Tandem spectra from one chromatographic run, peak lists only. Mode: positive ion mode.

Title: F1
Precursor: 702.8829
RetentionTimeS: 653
mass_to_charge: [158.965, 226.952, 294.939, 362.929, 363.943, 430.916, 431.916, 498.906, 566.902]
rel_int: [11, 100, 12, 37, 5, 11, 3, 5, 3]

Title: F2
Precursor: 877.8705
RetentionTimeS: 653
mass_to_charge: [158.968, 226.952, 242.928, 266.971, 362.927, 430.911, 447.655, 469.926, 514.913, 537.919, 540.885, 608.886, 634.880, 875.712]
rel_int: [32, 100, 30, 18, 30, 45, 21, 18, 24, 26, 33, 39, 27, 37]

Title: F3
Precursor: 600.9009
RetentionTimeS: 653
mass_to_charge: [158.965, 188.150, 226.952, 227.958, 259.923, 294.945, 306.976, 362.932, 430.918, 496.240, 498.459, 498.899, 498.957, 570.908]
rel_int: [60, 13, 100, 13, 15, 14, 13, 34, 67, 15, 13, 34, 14, 15]

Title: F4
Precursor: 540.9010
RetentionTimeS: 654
mass_to_charge: [105.965, 129.989, 158.970, 200.953, 202.952, 226.952, 239.964, 242.927, 265.963, 270.807, 311.935, 336.923, 479.385, 510.350]
rel_int: [13, 12, 12, 100, 14, 61, 12, 14, 25, 13, 12, 30, 14, 18]

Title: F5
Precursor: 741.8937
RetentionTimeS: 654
mass_to_charge: [158.964, 197.978, 226.947, 242.924, 265.961, 319.226, 336.926, 362.925, 401.943, 422.887, 430.916, 470.908, 475.315, 604.378]
rel_int: [27, 16, 100, 17, 39, 18, 69, 22, 27, 16, 52, 18, 24, 17]

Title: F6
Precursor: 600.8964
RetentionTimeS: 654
mass_to_charge: [94.069, 158.963, 158.992, 226.949, 298.017, 330.253, 362.924, 363.367, 363.929, 430.864, 430.912, 432.929, 498.907, 566.876]
rel_int: [13, 37, 13, 100, 14, 14, 27, 23, 16, 14, 88, 17, 25, 15]

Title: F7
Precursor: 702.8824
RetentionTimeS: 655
mass_to_charge: [158.962, 159.972, 226.950, 227.949, 228.951, 294.939, 353.083, 362.923, 430.909, 498.900]
rel_int: [16, 3, 100, 10, 7, 13, 3, 48, 21, 6]

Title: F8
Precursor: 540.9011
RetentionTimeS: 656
mass_to_charge: [104.992, 158.964, 197.977, 200.949, 226.947, 265.962, 294.948, 336.927, 359.990, 366.906, 404.915, 447.900, 502.491, 538.599]
rel_int: [16, 26, 16, 100, 47, 26, 15, 49, 16, 18, 34, 15, 21, 16]

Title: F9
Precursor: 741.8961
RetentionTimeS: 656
mass_to_charge: [200.950, 201.948, 226.791, 226.951, 235.129, 242.926, 265.963, 336.924, 362.931, 401.927, 404.909, 433.882, 472.902, 557.946]
rel_int: [24, 15, 17, 72, 17, 16, 100, 46, 25, 17, 33, 16, 23, 17]

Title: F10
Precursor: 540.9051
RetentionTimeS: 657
mass_to_charge: [129.986, 158.959, 197.978, 200.952, 202.967, 205.963, 226.226, 226.948, 265.968, 268.936, 270.975, 294.934, 336.927, 539.347]
rel_int: [13, 18, 16, 100, 13, 13, 13, 27, 12, 12, 12, 13, 26, 15]

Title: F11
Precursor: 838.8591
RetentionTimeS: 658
mass_to_charge: [158.963, 226.951, 227.947, 294.939, 362.927, 363.946, 430.916, 498.906, 566.896, 567.890, 634.872, 702.885, 770.869, 838.868]
rel_int: [12, 61, 6, 17, 80, 9, 100, 29, 18, 8, 6, 9, 7, 9]

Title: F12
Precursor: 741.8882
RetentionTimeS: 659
mass_to_charge: [158.967, 200.950, 226.951, 265.970, 336.929, 346.275, 362.935, 401.942, 404.913, 430.917, 431.911, 469.945, 514.880, 639.864]
rel_int: [39, 44, 100, 78, 30, 16, 37, 33, 43, 18, 16, 19, 18, 19]

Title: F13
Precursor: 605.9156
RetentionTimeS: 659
mass_to_charge: [106.952, 129.989, 158.962, 197.975, 200.953, 226.951, 243.940, 265.962, 336.922, 366.220, 429.264, 561.355, 603.467, 603.549]
rel_int: [12, 39, 26, 16, 100, 23, 15, 48, 24, 12, 12, 12, 16, 22]

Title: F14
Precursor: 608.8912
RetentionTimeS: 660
mass_to_charge: [130.992, 158.961, 200.951, 226.949, 256.969, 265.958, 294.933, 333.953, 336.923, 404.917, 445.339, 449.899, 472.902, 474.928]
rel_int: [14, 13, 46, 35, 17, 47, 15, 14, 100, 40, 13, 15, 17, 16]

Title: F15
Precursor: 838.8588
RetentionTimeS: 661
mass_to_charge: [158.959, 226.946, 227.943, 258.942, 294.931, 362.919, 430.907, 431.912, 498.893, 566.891, 634.869, 702.846, 770.845, 836.709]
rel_int: [7, 40, 5, 5, 13, 67, 100, 5, 15, 9, 5, 6, 6, 5]

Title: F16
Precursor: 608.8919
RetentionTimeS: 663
mass_to_charge: [129.985, 132.987, 134.996, 158.957, 200.948, 226.947, 243.929, 265.957, 266.968, 305.238, 310.918, 336.916, 378.938, 406.892]
rel_int: [17, 9, 9, 28, 100, 47, 11, 23, 16, 10, 11, 14, 12, 11]

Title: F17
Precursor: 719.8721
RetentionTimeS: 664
mass_to_charge: [174.955, 191.139, 226.950, 265.971, 294.935, 310.916, 311.924, 336.915, 336.943, 378.911, 469.913, 518.460, 540.861, 717.623]
rel_int: [18, 21, 100, 27, 34, 20, 27, 19, 26, 18, 26, 19, 27, 19]

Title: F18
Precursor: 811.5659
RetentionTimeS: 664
mass_to_charge: [106.945, 150.124, 158.958, 200.948, 207.070, 226.948, 265.957, 333.937, 362.926, 401.936, 404.910, 430.908, 472.901, 807.675]
rel_int: [16, 100, 15, 18, 15, 22, 40, 18, 28, 34, 18, 41, 24, 15]

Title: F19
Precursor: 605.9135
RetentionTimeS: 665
mass_to_charge: [129.985, 158.966, 187.119, 197.972, 200.949, 226.948, 239.956, 244.917, 245.085, 265.957, 336.927, 363.170, 379.906, 572.826]
rel_int: [33, 34, 17, 34, 100, 61, 15, 17, 18, 59, 30, 20, 19, 17]

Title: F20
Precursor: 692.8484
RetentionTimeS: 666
mass_to_charge: [158.965, 197.966, 218.913, 226.949, 227.957, 243.945, 337.931, 339.012, 352.904, 362.918, 404.908, 486.916, 624.851, 690.768]
rel_int: [24, 19, 28, 100, 28, 20, 20, 23, 29, 20, 26, 18, 18, 33]

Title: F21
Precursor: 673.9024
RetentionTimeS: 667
mass_to_charge: [158.962, 163.073, 197.973, 200.950, 226.951, 265.962, 294.950, 301.207, 325.095, 336.926, 362.934, 366.897, 401.952, 496.373]
rel_int: [24, 14, 15, 24, 100, 54, 16, 14, 17, 45, 15, 14, 14, 14]

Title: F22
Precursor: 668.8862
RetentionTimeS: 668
mass_to_charge: [158.959, 194.991, 226.950, 242.921, 294.942, 362.928, 430.922, 431.910, 431.942, 566.881, 599.355, 665.550, 666.484, 666.543]
rel_int: [22, 14, 100, 18, 13, 38, 55, 14, 13, 14, 14, 42, 14, 28]

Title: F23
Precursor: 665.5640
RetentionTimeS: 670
mass_to_charge: [158.963, 226.952, 265.967, 285.014, 294.938, 355.077, 362.931, 401.937, 420.889, 430.912, 487.788, 492.883, 498.898, 560.925]
rel_int: [50, 100, 13, 13, 11, 13, 26, 13, 11, 28, 15, 12, 15, 14]

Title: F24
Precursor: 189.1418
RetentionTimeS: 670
mass_to_charge: [91.055, 106.904, 130.064, 132.078, 134.095, 135.107, 145.093, 147.097, 149.120, 159.096, 170.098, 173.105, 174.129, 175.116]
rel_int: [19, 11, 15, 13, 100, 15, 14, 21, 49, 17, 12, 22, 15, 14]

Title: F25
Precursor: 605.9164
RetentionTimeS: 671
mass_to_charge: [129.988, 137.088, 158.968, 200.951, 226.951, 265.962, 268.941, 298.908, 305.968, 336.926, 362.938, 366.909, 430.927, 536.886]
rel_int: [41, 15, 41, 100, 60, 70, 18, 19, 17, 16, 27, 21, 15, 18]

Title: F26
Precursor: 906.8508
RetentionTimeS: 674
mass_to_charge: [158.959, 226.950, 263.128, 294.940, 362.926, 430.915, 431.919, 498.901, 562.927, 566.894, 634.884, 676.853, 702.880, 770.866]
rel_int: [20, 82, 9, 12, 82, 100, 13, 70, 9, 42, 17, 8, 13, 11]

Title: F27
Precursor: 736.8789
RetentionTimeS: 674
mass_to_charge: [158.960, 226.951, 227.953, 265.964, 285.915, 362.928, 430.912, 435.330, 498.901, 566.892, 598.879, 634.874, 649.922, 702.877]
rel_int: [22, 100, 27, 15, 13, 35, 48, 16, 15, 31, 17, 20, 14, 28]

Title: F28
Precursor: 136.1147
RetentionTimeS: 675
mass_to_charge: [91.054, 94.067, 94.926, 96.085, 103.055, 104.054, 106.065, 118.066, 120.080, 121.089, 122.092, 123.097, 134.096, 136.114]
rel_int: [9, 6, 7, 6, 7, 12, 22, 6, 63, 100, 10, 6, 21, 57]

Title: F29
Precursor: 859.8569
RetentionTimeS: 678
mass_to_charge: [226.950, 265.965, 294.943, 345.243, 362.930, 363.931, 430.922, 498.881, 500.937, 566.885, 634.893, 651.869, 719.874, 812.843]
rel_int: [100, 27, 34, 21, 33, 21, 22, 30, 22, 33, 22, 26, 25, 23]

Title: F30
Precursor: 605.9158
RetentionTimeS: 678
mass_to_charge: [106.949, 129.988, 158.960, 197.968, 200.952, 203.069, 226.953, 265.965, 336.921, 341.173, 362.924, 372.163, 515.929, 546.601]
rel_int: [15, 26, 16, 15, 100, 16, 64, 54, 31, 15, 15, 15, 15, 14]

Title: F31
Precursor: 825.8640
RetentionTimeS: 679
mass_to_charge: [159.975, 226.952, 229.146, 302.148, 337.923, 352.900, 360.205, 362.928, 430.925, 498.892, 540.926, 556.874, 566.885, 823.679]
rel_int: [20, 100, 15, 15, 15, 34, 16, 17, 30, 18, 16, 21, 18, 19]

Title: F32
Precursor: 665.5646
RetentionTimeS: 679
mass_to_charge: [158.964, 159.967, 161.016, 216.915, 226.951, 227.954, 257.918, 275.080, 283.274, 294.943, 362.923, 430.919, 566.895, 662.761]
rel_int: [31, 19, 16, 18, 100, 19, 16, 18, 18, 15, 44, 71, 22, 17]

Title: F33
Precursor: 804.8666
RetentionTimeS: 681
mass_to_charge: [158.963, 226.951, 227.961, 242.931, 265.954, 294.935, 334.194, 362.931, 430.909, 498.905, 532.859, 566.886, 634.879, 770.877]
rel_int: [21, 100, 16, 12, 11, 11, 11, 47, 67, 18, 10, 13, 10, 14]

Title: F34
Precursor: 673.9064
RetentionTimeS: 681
mass_to_charge: [129.991, 158.962, 197.975, 200.949, 226.951, 239.962, 265.964, 335.126, 336.929, 362.930, 401.940, 404.908, 637.385, 671.509]
rel_int: [15, 25, 21, 54, 100, 14, 51, 16, 34, 25, 16, 20, 17, 15]

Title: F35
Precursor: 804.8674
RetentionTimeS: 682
mass_to_charge: [158.966, 226.950, 227.948, 313.171, 336.936, 362.930, 396.922, 430.912, 432.941, 498.900, 541.878, 566.896, 572.024, 770.846]
rel_int: [28, 100, 48, 18, 23, 31, 17, 44, 19, 27, 18, 49, 21, 27]

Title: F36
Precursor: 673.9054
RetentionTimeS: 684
mass_to_charge: [128.954, 200.951, 226.950, 227.960, 264.931, 265.962, 336.925, 401.928, 402.942, 404.916, 437.195, 446.877, 447.913, 469.911]
rel_int: [15, 46, 100, 18, 15, 80, 51, 26, 16, 28, 17, 15, 19, 15]

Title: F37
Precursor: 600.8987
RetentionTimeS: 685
mass_to_charge: [158.961, 197.969, 226.949, 227.961, 270.980, 294.939, 362.923, 363.930, 371.046, 430.911, 498.902, 566.882, 567.886, 598.512]
rel_int: [50, 12, 100, 13, 12, 30, 42, 13, 12, 38, 18, 16, 14, 17]

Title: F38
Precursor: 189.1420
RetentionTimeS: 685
mass_to_charge: [106.901, 121.970, 131.070, 134.095, 134.123, 135.102, 149.077, 149.119, 159.101, 174.133, 175.127]
rel_int: [9, 16, 14, 100, 7, 23, 10, 51, 11, 12, 12]

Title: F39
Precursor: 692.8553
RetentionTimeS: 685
mass_to_charge: [90.975, 158.964, 200.948, 213.955, 218.915, 226.951, 294.939, 310.312, 362.928, 420.041, 422.958, 430.915, 440.357, 613.791]
rel_int: [17, 17, 33, 17, 28, 100, 33, 17, 27, 20, 19, 32, 17, 18]

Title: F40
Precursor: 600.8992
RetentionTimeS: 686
mass_to_charge: [158.963, 218.917, 226.947, 294.936, 304.970, 332.809, 362.924, 430.917, 431.926, 465.220, 535.419, 569.925, 570.833, 598.389]
rel_int: [37, 10, 100, 17, 12, 9, 60, 30, 9, 9, 10, 11, 9, 10]

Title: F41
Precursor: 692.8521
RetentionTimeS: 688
mass_to_charge: [158.964, 216.919, 218.917, 226.949, 265.959, 268.939, 270.979, 327.224, 336.920, 352.932, 362.922, 430.911, 466.544, 690.599]
rel_int: [18, 15, 12, 100, 17, 11, 11, 10, 25, 10, 27, 16, 13, 11]

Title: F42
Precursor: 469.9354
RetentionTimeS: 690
mass_to_charge: [107.982, 130.010, 158.992, 159.997, 198.006, 199.011, 200.982, 226.995, 228.771, 266.009, 309.232, 373.316, 457.174, 467.341]
rel_int: [12, 100, 40, 10, 17, 12, 34, 11, 9, 9, 18, 13, 9, 13]

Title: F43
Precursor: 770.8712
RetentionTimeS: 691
mass_to_charge: [91.007, 159.009, 227.015, 295.022, 360.306, 363.030, 365.034, 431.035, 499.045, 500.050, 567.056, 635.059, 703.064, 704.051]
rel_int: [5, 13, 43, 13, 6, 53, 7, 100, 62, 8, 38, 13, 7, 6]

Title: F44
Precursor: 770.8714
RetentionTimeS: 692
mass_to_charge: [158.988, 226.989, 294.986, 303.033, 362.989, 363.991, 430.986, 431.981, 432.007, 498.989, 499.993, 566.990, 567.966, 634.984]
rel_int: [8, 47, 7, 5, 52, 11, 100, 5, 12, 49, 8, 26, 12, 13]

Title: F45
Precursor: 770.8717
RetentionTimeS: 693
mass_to_charge: [158.973, 226.964, 227.965, 242.935, 294.956, 362.948, 363.945, 365.018, 430.939, 431.190, 431.933, 432.948, 498.941, 501.961]
rel_int: [20, 100, 8, 4, 18, 70, 7, 6, 31, 5, 5, 6, 10, 4]

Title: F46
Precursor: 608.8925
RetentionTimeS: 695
mass_to_charge: [130.000, 158.977, 200.970, 226.970, 228.968, 265.987, 266.993, 335.992, 336.954, 362.967, 404.951, 405.961, 472.933, 539.104]
rel_int: [18, 36, 43, 48, 19, 64, 25, 19, 100, 27, 44, 41, 18, 21]

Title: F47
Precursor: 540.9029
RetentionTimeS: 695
mass_to_charge: [106.960, 129.998, 132.996, 135.012, 158.978, 197.991, 200.966, 221.990, 226.968, 243.960, 254.307, 341.236, 528.885, 538.640]
rel_int: [15, 16, 17, 32, 13, 12, 100, 12, 36, 15, 18, 13, 12, 17]

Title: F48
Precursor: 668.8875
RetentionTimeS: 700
mass_to_charge: [158.988, 226.989, 227.994, 352.965, 362.988, 430.985, 498.985, 502.957, 566.978, 634.984, 665.643, 665.674, 666.382, 666.662]
rel_int: [28, 100, 10, 11, 47, 48, 25, 10, 15, 14, 32, 31, 10, 20]

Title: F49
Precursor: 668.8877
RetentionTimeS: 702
mass_to_charge: [61.947, 159.015, 227.026, 228.035, 336.331, 363.044, 431.053, 432.066, 465.364, 499.063, 635.078, 636.087, 665.774, 666.770]
rel_int: [17, 24, 100, 17, 17, 33, 62, 22, 17, 21, 22, 29, 25, 25]

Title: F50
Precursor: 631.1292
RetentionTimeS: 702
mass_to_charge: [150.177, 159.016, 219.985, 227.025, 228.029, 299.003, 319.282, 352.996, 359.273, 363.044, 423.027, 429.026, 431.062, 499.056]
rel_int: [6, 22, 5, 100, 10, 5, 5, 6, 5, 17, 6, 5, 8, 7]

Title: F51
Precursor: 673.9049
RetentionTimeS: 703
mass_to_charge: [159.019, 201.020, 227.024, 228.025, 266.049, 296.039, 337.050, 353.032, 355.014, 363.052, 431.058, 500.075, 671.782, 672.141]
rel_int: [21, 95, 94, 19, 100, 25, 32, 21, 20, 22, 31, 19, 21, 25]

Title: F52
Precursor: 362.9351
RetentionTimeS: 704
mass_to_charge: [91.007, 133.012, 159.016, 159.131, 160.014, 171.222, 215.108, 227.025, 228.035, 231.143, 232.131, 240.131, 361.270, 361.326]
rel_int: [37, 10, 100, 5, 11, 6, 10, 23, 8, 7, 8, 15, 8, 7]

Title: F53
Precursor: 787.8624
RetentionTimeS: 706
mass_to_charge: [159.015, 159.032, 227.024, 242.998, 257.045, 283.072, 363.039, 380.038, 431.054, 448.041, 499.055, 515.063, 516.063, 718.749]
rel_int: [18, 23, 100, 30, 21, 20, 38, 19, 24, 26, 25, 20, 21, 19]

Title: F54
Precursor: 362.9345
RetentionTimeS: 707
mass_to_charge: [91.007, 122.141, 159.015, 160.020, 161.024, 188.162, 196.242, 227.025, 230.138, 232.133, 240.127, 240.164, 242.121, 361.268]
rel_int: [15, 14, 100, 26, 11, 11, 13, 47, 20, 11, 13, 11, 11, 12]

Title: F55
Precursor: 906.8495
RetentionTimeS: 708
mass_to_charge: [159.017, 227.029, 229.048, 295.038, 363.048, 431.061, 432.064, 433.061, 499.076, 500.079, 567.092, 635.092, 636.114, 703.110]
rel_int: [16, 37, 7, 10, 72, 100, 9, 6, 59, 18, 16, 14, 8, 13]

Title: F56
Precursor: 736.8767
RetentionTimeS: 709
mass_to_charge: [159.016, 227.028, 295.040, 363.048, 381.423, 431.058, 465.070, 465.212, 499.078, 500.079, 567.077, 634.483, 635.100, 703.107]
rel_int: [17, 100, 16, 51, 13, 69, 10, 10, 23, 10, 27, 10, 12, 12]

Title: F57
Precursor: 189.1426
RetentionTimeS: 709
mass_to_charge: [106.946, 108.942, 119.114, 134.140, 135.148, 144.126, 145.126, 148.160, 149.168, 150.162, 150.181, 173.165, 174.181, 187.185]
rel_int: [7, 11, 11, 100, 14, 13, 12, 17, 28, 9, 5, 10, 12, 9]

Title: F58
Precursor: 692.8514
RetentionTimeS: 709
mass_to_charge: [159.017, 201.017, 216.998, 227.029, 269.039, 285.020, 337.046, 353.020, 354.038, 363.053, 421.018, 432.334, 457.009, 543.100]
rel_int: [28, 23, 59, 100, 17, 17, 20, 35, 17, 26, 17, 15, 17, 19]

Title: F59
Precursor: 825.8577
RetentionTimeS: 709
mass_to_charge: [130.029, 150.181, 159.018, 164.203, 227.028, 283.047, 295.043, 353.024, 363.051, 421.026, 431.062, 473.061, 499.092, 541.103]
rel_int: [27, 16, 29, 17, 100, 18, 18, 33, 59, 22, 54, 17, 26, 16]

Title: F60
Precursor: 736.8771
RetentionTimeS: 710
mass_to_charge: [159.010, 174.986, 227.009, 242.980, 243.011, 295.011, 363.019, 397.339, 431.025, 431.106, 499.026, 567.033, 703.047, 704.048]
rel_int: [14, 14, 100, 12, 15, 38, 82, 13, 46, 14, 19, 34, 17, 14]

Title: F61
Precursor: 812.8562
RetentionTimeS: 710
mass_to_charge: [150.164, 151.167, 227.005, 363.022, 402.033, 405.026, 431.015, 470.048, 499.012, 499.042, 538.053, 541.033, 606.045, 609.040]
rel_int: [100, 36, 87, 29, 36, 45, 31, 57, 32, 26, 34, 45, 28, 35]

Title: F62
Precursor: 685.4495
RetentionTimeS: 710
mass_to_charge: [130.020, 150.163, 227.008, 255.998, 257.028, 266.027, 279.052, 289.093, 295.011, 325.153, 337.006, 343.258, 369.182, 431.027]
rel_int: [37, 34, 100, 38, 44, 64, 39, 36, 44, 38, 49, 38, 36, 54]

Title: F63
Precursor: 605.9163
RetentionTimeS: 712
mass_to_charge: [123.056, 129.996, 200.968, 226.968, 228.971, 265.986, 267.995, 269.153, 327.258, 336.954, 368.940, 378.946, 433.242, 573.429]
rel_int: [14, 23, 100, 58, 14, 62, 11, 11, 11, 28, 13, 11, 11, 20]

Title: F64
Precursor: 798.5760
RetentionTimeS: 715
mass_to_charge: [122.133, 132.143, 136.158, 137.163, 227.026, 341.295, 345.060, 363.053, 485.337, 486.118, 625.095, 685.671, 686.702, 781.391]
rel_int: [4, 4, 100, 20, 21, 4, 4, 5, 5, 5, 6, 4, 5, 4]

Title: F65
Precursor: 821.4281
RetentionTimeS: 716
mass_to_charge: [159.016, 161.164, 162.180, 266.056, 359.291, 363.049, 402.073, 447.050, 499.068, 541.097, 541.611, 685.672, 686.671, 687.675]
rel_int: [24, 21, 19, 19, 20, 24, 21, 21, 27, 24, 19, 100, 62, 19]

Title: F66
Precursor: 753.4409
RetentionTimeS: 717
mass_to_charge: [159.015, 227.026, 266.065, 363.049, 470.078, 482.358, 685.672, 686.680, 687.683, 709.622, 710.622, 711.613, 712.625, 751.735]
rel_int: [15, 30, 24, 27, 16, 15, 100, 61, 28, 38, 37, 17, 21, 16]

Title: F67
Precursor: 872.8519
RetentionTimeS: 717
mass_to_charge: [159.019, 212.122, 212.212, 227.028, 228.033, 295.041, 363.052, 431.055, 567.085, 584.114, 635.085, 703.108, 829.079, 870.030]
rel_int: [30, 23, 24, 100, 22, 24, 39, 59, 21, 20, 22, 33, 22, 25]

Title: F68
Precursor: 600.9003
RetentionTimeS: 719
mass_to_charge: [159.019, 201.015, 227.028, 228.028, 243.003, 295.038, 337.045, 363.051, 431.063, 463.302, 465.065, 499.073, 567.103, 598.603]
rel_int: [24, 9, 100, 8, 8, 13, 8, 35, 36, 14, 16, 9, 10, 8]

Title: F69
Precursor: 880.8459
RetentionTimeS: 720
mass_to_charge: [217.184, 218.180, 227.028, 242.993, 266.051, 364.071, 431.057, 475.123, 499.070, 538.102, 541.069, 567.083, 609.081, 742.129]
rel_int: [58, 38, 100, 21, 21, 22, 27, 20, 40, 24, 26, 28, 68, 26]

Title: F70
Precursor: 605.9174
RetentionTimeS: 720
mass_to_charge: [128.997, 130.033, 159.016, 198.038, 201.018, 227.026, 266.054, 269.028, 289.252, 295.036, 337.052, 371.342, 405.066, 603.740]
rel_int: [21, 16, 30, 23, 80, 74, 100, 18, 18, 18, 34, 22, 25, 16]

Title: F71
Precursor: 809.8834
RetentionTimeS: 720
mass_to_charge: [135.149, 150.177, 151.180, 227.029, 266.051, 337.045, 363.046, 402.071, 404.102, 405.045, 431.054, 470.075, 473.058, 777.076]
rel_int: [8, 100, 15, 17, 11, 5, 10, 13, 5, 5, 10, 5, 9, 5]

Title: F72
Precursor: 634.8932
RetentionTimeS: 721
mass_to_charge: [159.018, 227.028, 228.035, 363.051]
rel_int: [19, 100, 5, 17]

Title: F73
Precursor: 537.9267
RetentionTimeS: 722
mass_to_charge: [130.030, 159.020, 197.137, 198.044, 201.019, 227.031, 243.004, 263.058, 266.052, 267.038, 273.145, 324.259, 416.091, 474.579]
rel_int: [37, 38, 14, 39, 100, 19, 25, 14, 32, 12, 13, 13, 13, 17]

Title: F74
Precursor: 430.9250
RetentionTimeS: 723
mass_to_charge: [91.008, 136.951, 159.018, 160.020, 161.022, 161.110, 162.107, 227.029, 229.116, 233.110, 251.137, 317.252, 343.290, 388.455]
rel_int: [6, 5, 100, 9, 14, 6, 7, 33, 7, 7, 9, 6, 6, 6]

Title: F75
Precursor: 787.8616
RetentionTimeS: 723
mass_to_charge: [122.138, 130.029, 227.029, 240.036, 243.007, 244.025, 266.049, 312.038, 337.048, 363.054, 380.050, 431.069, 517.061, 721.796]
rel_int: [14, 14, 100, 14, 14, 31, 22, 14, 16, 34, 23, 32, 14, 15]

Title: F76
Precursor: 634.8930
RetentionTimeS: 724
mass_to_charge: [159.018, 227.030, 228.031, 295.039, 363.051, 431.057]
rel_int: [21, 100, 8, 11, 16, 6]

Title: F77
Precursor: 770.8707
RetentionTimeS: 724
mass_to_charge: [159.019, 227.029, 228.036, 243.015, 295.039, 363.050, 364.059, 365.061, 431.065, 432.061, 499.077, 568.080, 635.104, 636.118]
rel_int: [8, 100, 11, 3, 16, 49, 7, 3, 41, 4, 10, 4, 3, 3]

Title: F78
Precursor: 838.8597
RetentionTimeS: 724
mass_to_charge: [150.185, 159.019, 227.029, 228.033, 295.041, 363.054, 365.057, 431.065, 432.075, 499.078, 567.089, 635.096, 703.108, 771.135]
rel_int: [5, 9, 49, 4, 10, 53, 6, 100, 7, 23, 14, 5, 9, 5]

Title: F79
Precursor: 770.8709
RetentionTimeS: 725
mass_to_charge: [159.017, 227.029, 295.043, 363.053, 364.057, 431.065, 432.071, 499.080, 567.091, 636.103, 703.126]
rel_int: [11, 100, 16, 61, 5, 34, 4, 6, 3, 4, 4]

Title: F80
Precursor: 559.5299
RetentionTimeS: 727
mass_to_charge: [150.174, 159.016, 163.073, 201.028, 216.992, 218.988, 227.030, 231.014, 243.035, 295.030, 299.012, 340.006, 349.385, 424.117]
rel_int: [27, 85, 27, 28, 69, 39, 100, 34, 26, 39, 35, 28, 32, 27]

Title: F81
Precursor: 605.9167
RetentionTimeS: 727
mass_to_charge: [130.036, 159.019, 198.048, 201.021, 227.029, 266.052, 269.226, 299.025, 307.251, 313.077, 332.334, 363.053, 537.600, 603.634]
rel_int: [17, 37, 41, 90, 100, 85, 17, 17, 16, 16, 16, 16, 16, 24]

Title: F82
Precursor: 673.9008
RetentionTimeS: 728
mass_to_charge: [130.031, 159.016, 198.039, 201.018, 227.027, 228.026, 266.052, 267.056, 295.037, 315.063, 337.043, 363.054, 402.074, 440.026]
rel_int: [48, 30, 16, 100, 66, 16, 91, 29, 17, 16, 24, 24, 15, 16]

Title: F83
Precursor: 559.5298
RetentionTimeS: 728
mass_to_charge: [161.068, 216.746, 216.997, 218.989, 227.027, 229.039, 266.049, 267.272, 282.023, 287.248, 308.049, 359.064, 363.062, 412.190]
rel_int: [31, 31, 50, 36, 100, 33, 26, 29, 29, 34, 26, 29, 27, 26]

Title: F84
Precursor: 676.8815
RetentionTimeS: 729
mass_to_charge: [159.018, 227.026, 243.000, 266.051, 337.039, 363.052, 402.075, 405.051, 470.087, 473.064, 475.112, 515.031, 541.046, 541.079]
rel_int: [24, 100, 23, 74, 69, 45, 41, 80, 34, 61, 26, 22, 24, 48]

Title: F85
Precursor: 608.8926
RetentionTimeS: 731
mass_to_charge: [130.033, 201.018, 227.028, 229.035, 235.204, 266.051, 337.039, 363.067, 379.027, 402.072, 405.053, 431.050, 448.063, 576.563]
rel_int: [26, 25, 28, 23, 20, 49, 100, 25, 22, 30, 52, 33, 23, 23]

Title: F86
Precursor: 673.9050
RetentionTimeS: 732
mass_to_charge: [130.035, 133.030, 201.019, 227.025, 228.027, 266.052, 272.086, 337.046, 363.051, 369.351, 376.072, 405.066, 436.407, 661.128]
rel_int: [34, 18, 41, 100, 17, 64, 25, 37, 25, 23, 18, 31, 19, 20]

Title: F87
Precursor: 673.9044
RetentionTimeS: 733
mass_to_charge: [91.004, 130.031, 146.145, 201.020, 202.021, 227.026, 266.053, 267.063, 331.156, 335.170, 337.048, 363.050, 375.074, 405.043]
rel_int: [14, 30, 18, 92, 18, 100, 84, 15, 18, 17, 33, 28, 15, 18]

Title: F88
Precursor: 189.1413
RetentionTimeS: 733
mass_to_charge: [119.008, 134.142, 135.151, 147.152, 149.170, 159.144, 160.165, 170.156, 171.165, 172.161, 174.170]
rel_int: [11, 100, 9, 12, 16, 4, 9, 10, 4, 10, 9]

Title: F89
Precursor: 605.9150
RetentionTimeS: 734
mass_to_charge: [130.031, 161.023, 201.021, 227.032, 227.060, 228.035, 266.053, 280.322, 299.021, 337.042, 363.059, 379.041, 545.652, 552.742]
rel_int: [37, 18, 53, 100, 11, 13, 72, 15, 21, 13, 13, 15, 15, 12]

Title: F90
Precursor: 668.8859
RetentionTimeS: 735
mass_to_charge: [159.020, 205.263, 227.028, 295.039, 363.053, 370.012, 397.042, 431.061, 432.058, 437.325, 499.075, 567.081, 635.100, 666.781]
rel_int: [28, 8, 100, 15, 64, 8, 8, 40, 12, 8, 28, 17, 16, 13]

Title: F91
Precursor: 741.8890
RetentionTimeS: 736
mass_to_charge: [128.998, 159.012, 201.016, 227.028, 266.056, 284.037, 337.041, 338.053, 363.049, 405.063, 431.064, 438.421, 473.129, 572.053]
rel_int: [26, 42, 34, 100, 33, 21, 44, 37, 56, 29, 28, 23, 22, 22]

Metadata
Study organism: Scleractinia
Acquired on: maXis
Preparation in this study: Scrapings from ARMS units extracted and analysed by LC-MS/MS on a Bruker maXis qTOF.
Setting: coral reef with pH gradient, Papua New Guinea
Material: ARMS unit scrapings
Method: maXis qTOF LC-MS
Dataset: Papua New Guinea pH gradient ARMS
Keywords: marine, coral, ARMS
